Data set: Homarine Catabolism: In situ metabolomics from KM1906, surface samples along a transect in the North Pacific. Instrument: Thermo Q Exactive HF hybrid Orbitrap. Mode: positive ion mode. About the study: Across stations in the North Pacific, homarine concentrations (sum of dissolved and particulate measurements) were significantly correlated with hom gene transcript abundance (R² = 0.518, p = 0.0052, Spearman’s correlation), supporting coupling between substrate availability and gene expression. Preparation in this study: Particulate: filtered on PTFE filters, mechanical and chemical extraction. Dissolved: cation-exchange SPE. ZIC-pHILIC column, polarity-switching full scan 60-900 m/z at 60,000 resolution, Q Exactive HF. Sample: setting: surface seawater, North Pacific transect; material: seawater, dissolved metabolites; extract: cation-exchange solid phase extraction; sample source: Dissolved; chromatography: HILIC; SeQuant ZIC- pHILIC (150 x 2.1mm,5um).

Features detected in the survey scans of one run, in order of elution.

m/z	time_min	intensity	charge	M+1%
84.058	17.12	1.6e4	-	-
140.107	17.12	1.5e4	-	-
321.914	17.15	3.1e4	-	-
467.119	17.15	1.9e4	-	-
100.040	17.15	1.8e4	-	-
362.929	17.15	1.8e4	-	-
87.067	17.15	1.7e4	-	-
140.959	17.16	4.9e4	-	-
153.077	17.16	1.9e4	-	-
338.870	17.16	1.8e4	-	-
112.095	17.16	1.7e4	-	-
221.017	17.16	1.7e4	-	-
174.113	17.16	1.6e4	-	-
322.867	17.16	1.6e4	-	-
421.874	17.18	1.7e4	-	-
117.139	17.18	1.6e4	-	-
259.169	17.18	1.6e4	-	-
142.948	17.21	6.4e4	-	-
128.082	17.21	1.6e4	-	-
413.052	17.23	1.7e4	-	-
323.910	17.23	1.5e4	-	-
346.982	17.24	3.3e4	-	-
140.082	17.24	1.8e4	-	-
233.968	17.24	1.6e4	-	-
278.995	17.24	1.5e4	-	-
240.919	17.26	5.0e4	-	-
274.936	17.26	2.0e4	-	-
186.912	17.27	2.3e4	-	-
172.133	17.27	1.9e4	-	-
104.107	17.27	1.6e4	-	-
102.067	17.29	1.9e4	-	-
115.076	17.29	1.6e4	-	-
220.932	17.29	1.6e4	-	-
186.944	17.30	6.2e4	-	-
136.950	17.30	5.1e4	-	-
120.973	17.30	4.8e4	-	-
171.960	17.30	1.6e4	-	-
124.051	17.32	3.4e4	-	-
226.937	17.32	2.0e4	-	-
128.093	17.32	1.9e4	-	-
303.903	17.32	1.7e4	-	-
274.994	17.32	1.7e4	-	-
506.853	17.34	1.8e4	-	-
299.943	17.34	1.7e4	-	-
185.117	17.34	1.6e4	-	-
473.113	17.34	1.5e4	-	-
412.889	17.35	2.1e4	-	-
134.064	17.35	1.5e4	-	-
214.906	17.37	1.9e4	-	-
453.881	17.37	1.8e4	-	-
475.894	17.37	1.8e4	-	-
75.094	17.37	1.7e4	-	-
375.938	17.38	6.1e4	-	-
374.904	17.38	4.3e4	-	-
304.937	17.38	2.0e4	-	-
189.114	17.40	1.8e4	-	-
480.860	17.41	1.7e4	-	-
447.348	17.41	1.6e4	-	-
313.984	17.45	2.3e4	-	-
124.042	17.46	3.0e4	-	-
108.081	17.49	1.7e4	-	-
475.893	17.49	1.7e4	-	-
180.045	17.51	7.5e4	-	-
273.960	17.51	1.8e4	-	-
274.937	17.51	1.7e4	-	-
96.045	17.52	6.6e4	-	-
268.893	17.52	5.8e4	-	-
164.930	17.52	5.4e4	-	-
277.098	17.52	3.4e4	-	-
107.061	17.52	3.3e4	-	-
482.837	17.52	2.6e4	-	-
106.066	17.52	2.4e4	-	-
212.212	17.52	2.3e4	-	-
98.061	17.52	2.3e4	-	-
184.920	17.52	2.0e4	-	-
227.248	17.52	1.8e4	-	-
100.040	17.52	1.8e4	-	-
127.062	17.52	1.8e4	-	-
202.144	17.52	1.6e4	-	-
274.944	17.52	1.6e4	-	-
260.151	17.54	7.3e4	-	-
96.056	17.54	7.1e4	-	-
85.051	17.54	6.1e4	-	-
120.056	17.54	5.9e4	-	-
77.039	17.54	5.8e4	-	-
123.056	17.54	5.2e4	-	-
69.045	17.54	4.8e4	-	-
127.073	17.54	4.2e4	-	-
159.022	17.54	3.5e4	-	-
124.041	17.54	2.9e4	-	-
113.046	17.54	2.7e4	-	-
70.041	17.54	2.7e4	-	-
97.051	17.54	2.7e4	-	-
144.081	17.54	2.2e4	-	-
178.123	17.54	2.2e4	-	-
120.081	17.54	2.1e4	-	-
467.120	17.54	1.9e4	-	-
130.958	17.54	1.9e4	-	-
233.122	17.54	1.7e4	-	-
189.114	17.54	1.6e4	-	-
198.149	17.55	2.1e4	-	-
398.913	17.55	1.8e4	-	-
182.027	17.55	1.8e4	-	-
108.045	17.55	1.8e4	-	-
234.116	17.55	1.7e4	-	-
370.982	17.57	2.8e4	-	-
208.935	17.57	2.7e4	-	-
230.916	17.57	2.2e4	-	-
135.067	17.57	2.0e4	-	-
125.096	17.57	1.7e4	-	-
241.004	17.57	1.6e4	-	-
256.984	17.58	2.2e4	-	-
125.082	17.58	1.6e4	-	-
351.938	17.60	4.9e4	-	-
101.060	17.60	2.3e4	-	-
206.140	17.60	1.9e4	-	-
232.114	17.60	1.7e4	-	-
369.135	17.60	1.7e4	-	-
447.347	17.60	1.7e4	-	-
186.197	17.60	1.6e4	-	-
316.188	17.60	1.5e4	-	-
129.957	17.62	2.4e4	-	-
113.060	17.62	2.1e4	-	-
252.046	17.62	2.0e4	-	-
250.892	17.62	1.9e4	-	-
208.127	17.62	1.8e4	-	-
452.881	17.63	7.5e4	-	-
280.900	17.63	2.0e4	-	-
159.065	17.63	1.8e4	-	-
163.033	17.63	1.5e4	-	-
89.108	17.65	6.2e4	-	-
105.043	17.65	3.4e4	-	-
242.907	17.65	2.5e4	-	-
274.937	17.65	1.7e4	-	-
214.984	17.65	1.6e4	-	-
273.127	17.66	4.1e4	-	-
418.894	17.66	3.7e4	-	-
438.843	17.66	2.9e4	-	-
149.117	17.66	2.3e4	-	-
536.864	17.66	2.3e4	-	-
420.332	17.66	1.8e4	-	-
125.108	17.66	1.8e4	-	-
274.994	17.66	1.6e4	-	-
390.964	17.68	1.7e4	-	-
104.107	17.68	1.5e4	-	-
87.092	17.69	6.1e4	-	-
315.921	17.69	3.0e4	-	-
308.886	17.69	1.9e4	-	-
473.897	17.69	1.8e4	-	-
100.025	17.69	1.7e4	-	-
73.085	17.69	1.6e4	-	-
174.113	17.69	1.5e4	-	-
142.061	17.71	6.0e4	-	-
124.051	17.71	3.2e4	-	-
129.077	17.72	5.6e4	-	-
334.090	17.72	2.5e4	-	-
216.160	17.72	2.2e4	-	-
265.177	17.72	1.9e4	-	-
128.144	17.72	1.9e4	-	-
130.061	17.72	1.8e4	-	-
136.076	17.72	1.5e4	-	-
185.154	17.72	1.5e4	-	-
139.075	17.74	2.1e4	-	-
125.082	17.74	1.6e4	-	-
227.247	17.75	1.9e4	-	-
228.105	17.75	1.9e4	-	-
151.097	17.75	1.7e4	-	-
93.045	17.77	2.4e4	-	-
211.097	17.77	2.1e4	-	-
234.134	17.79	2.3e4	-	-
251.985	17.79	2.2e4	-	-
284.295	17.79	1.8e4	-	-
82.053	17.79	1.5e4	-	-
124.041	17.80	3.1e4	-	-
618.775	17.80	2.6e4	-	-
368.827	17.80	2.4e4	-	-
286.874	17.80	2.3e4	-	-
640.786	17.80	2.1e4	-	-
186.197	17.80	1.7e4	-	-
322.826	17.82	3.5e4	-	-
261.144	17.82	2.8e4	-	-
183.102	17.82	1.6e4	-	-
240.142	17.83	2.6e4	-	-
303.903	17.83	2.5e4	-	-
576.806	17.83	2.4e4	-	-
591.810	17.83	2.1e4	-	-
404.871	17.83	2.1e4	-	-
179.064	17.83	2.1e4	-	-
123.081	17.83	1.6e4	-	-
109.065	17.83	1.6e4	-	-
564.872	17.83	1.5e4	-	-
569.828	17.85	4.9e4	-	-
547.846	17.85	4.6e4	-	-
490.894	17.85	4.2e4	-	-
302.991	17.85	2.4e4	-	-
420.332	17.85	2.3e4	-	-
403.836	17.85	1.8e4	-	-
185.154	17.85	1.6e4	-	-
202.144	17.85	1.5e4	-	-
781.695	17.86	6.7e4	-	-
